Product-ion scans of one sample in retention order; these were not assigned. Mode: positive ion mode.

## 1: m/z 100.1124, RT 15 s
53.040:4 55.055:100 83.083:75 100.109:69

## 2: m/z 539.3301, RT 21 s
112.892:62 136.934:21 137.055:9 223.051:11 259.079:47 276.887:73 282.045:25 521.126:67 521.153:100 539.337:34

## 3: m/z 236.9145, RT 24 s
136.940:53 138.939:100 176.872:4 236.912:43

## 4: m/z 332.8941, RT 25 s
136.940:100 234.917:76 332.895:34

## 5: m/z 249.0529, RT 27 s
123.004:5 135.082:5 136.072:5 136.975:5 166.130:6 166.945:10 189.008:2 249.052:100

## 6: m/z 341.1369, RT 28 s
99.044:10 100.046:13 117.094:8 118.097:6 152.066:10 158.995:3 160.900:8 167.083:7 228.091:4 229.042:6 233.144:7 234.148:8 265.072:4 280.949:12 311.105:3 324.211:22 325.105:3 341.139:100

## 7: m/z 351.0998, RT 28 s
59.067:7 104.992:3 160.903:3 268.129:3 269.138:13 333.172:4 351.103:100

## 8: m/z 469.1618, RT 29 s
83.064:1 349.121:3 409.158:2 409.178:2 433.292:2 452.192:2 452.348:6 469.163:100

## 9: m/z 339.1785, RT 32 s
69.032:9 98.975:36 100.113:26 114.961:9 119.086:9 129.049:23 135.081:15 147.067:14 158.996:46 219.019:44 240.168:9 256.947:14 256.964:100 278.959:67 279.040:21 279.082:21 321.244:10 322.097:10

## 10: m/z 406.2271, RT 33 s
105.070:17 106.074:9 121.065:11 122.069:7 123.071:3 129.053:3 267.125:2 268.127:4 269.131:7 346.022:10 388.181:2 389.186:100

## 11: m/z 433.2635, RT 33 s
105.071:11 106.074:5 107.087:3 119.086:34 120.089:21 121.065:4 129.055:2 135.081:15 136.084:9 147.066:3 267.125:3 268.125:5 281.137:4 282.142:6 387.184:4 388.183:36 415.212:3 416.215:100

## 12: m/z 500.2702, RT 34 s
100.117:9 105.070:14 114.090:51 119.086:7 147.068:19 233.174:3 279.232:11 281.087:11 374.975:3 387.185:61 401.188:24 440.085:32 447.344:18 465.349:7 465.366:13 483.365:23 500.266:100

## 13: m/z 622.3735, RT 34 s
203.144:5 219.173:59 267.130:2 387.178:27 388.225:3 388.274:2 404.194:8 415.203:3 425.147:2 437.191:5 562.223:3 622.372:100

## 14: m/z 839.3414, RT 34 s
425.137:36 453.168:100 839.343:15

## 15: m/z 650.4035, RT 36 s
119.086:3 219.175:58 234.163:2 236.137:14 236.175:4 299.136:3 387.185:2 415.210:18 432.237:7 437.191:16 439.195:1 453.163:10 454.156:2 454.178:1 590.199:4 632.385:3 633.335:2 650.405:100

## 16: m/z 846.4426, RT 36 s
119.086:14 135.081:6 281.139:12 295.119:4 397.202:4 415.211:100 432.238:49 846.440:19

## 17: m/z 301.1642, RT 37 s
55.018:7 55.022:17 55.060:5 88.115:7 91.053:9 105.068:6 113.059:63 119.030:8 147.025:28 180.982:100 189.000:7 214.156:14 240.985:19 241.033:17 242.149:15 244.995:8 255.112:8

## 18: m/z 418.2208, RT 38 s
91.058:3 118.071:2 119.085:42 120.089:39 121.093:14 122.096:2 128.108:1 131.056:1 133.063:2 134.067:3 135.081:5 136.086:3 137.087:3 147.071:1 297.117:1 383.225:2 401.198:2 418.222:100

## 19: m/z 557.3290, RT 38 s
101.108:5 119.081:3 133.088:3 142.132:5 143.118:100 143.154:35 229.052:3 363.116:2 363.134:6 437.165:2 437.196:10 458.214:5 497.198:27 513.208:3 557.324:32

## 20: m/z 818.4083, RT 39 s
119.086:12 135.080:3 281.135:7 387.181:14 397.203:2 404.205:9 415.213:100 432.238:48 437.198:3 818.412:25

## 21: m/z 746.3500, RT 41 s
119.086:12 135.081:3 281.139:5 415.213:100 432.240:48 746.357:5

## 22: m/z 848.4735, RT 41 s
119.086:16 120.089:7 135.081:5 281.139:6 282.142:4 415.213:67 416.217:100 417.219:65 432.239:32 433.243:46 434.245:32

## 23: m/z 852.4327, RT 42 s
437.194:100 438.198:98

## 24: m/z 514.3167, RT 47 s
55.058:3 83.088:10 100.114:83 119.087:44 133.066:2 135.082:12 281.140:10 295.120:2 397.202:2 415.213:78 454.163:3 512.681:2 514.316:100

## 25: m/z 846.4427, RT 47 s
119.087:10 135.082:3 281.139:8 397.202:2 415.212:100 432.239:22 846.442:11

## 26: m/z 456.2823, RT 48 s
59.063:1 88.078:19 88.113:41 100.116:2 133.088:2 279.228:2 313.114:2 344.939:1 375.320:4 385.320:3 395.309:2 403.318:5 403.337:3 421.292:3 421.333:12 439.329:16 439.365:2 456.282:100

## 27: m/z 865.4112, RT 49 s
437.196:24 451.153:17 451.211:100 453.168:23 865.418:31

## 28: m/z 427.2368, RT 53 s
59.064:19 83.088:2 100.114:11 101.117:4 119.089:1 133.083:2 216.030:2 267.152:1 284.181:2 322.982:1 323.031:3 340.201:1 344.988:1 367.019:1 367.171:1 409.325:3 410.324:7 427.239:100

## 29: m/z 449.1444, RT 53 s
147.118:3 163.017:3 260.994:9 337.024:38 393.088:94 432.250:3 449.149:100

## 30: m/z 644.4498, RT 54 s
100.113:3 133.087:3 230.249:100 260.261:3 415.247:4 415.265:2 459.281:13 609.460:6 626.361:2 627.468:4

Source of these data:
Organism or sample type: Homo sapiens
Run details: treatment: peak exercise; clinical group: healthy control; method: reversed-phase LC-MS, positive mode, QTOF; material: plasma
Title: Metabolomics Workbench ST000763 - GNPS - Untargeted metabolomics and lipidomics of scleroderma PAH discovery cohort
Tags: Metabolomics Workbench, ST000763, MS analysis
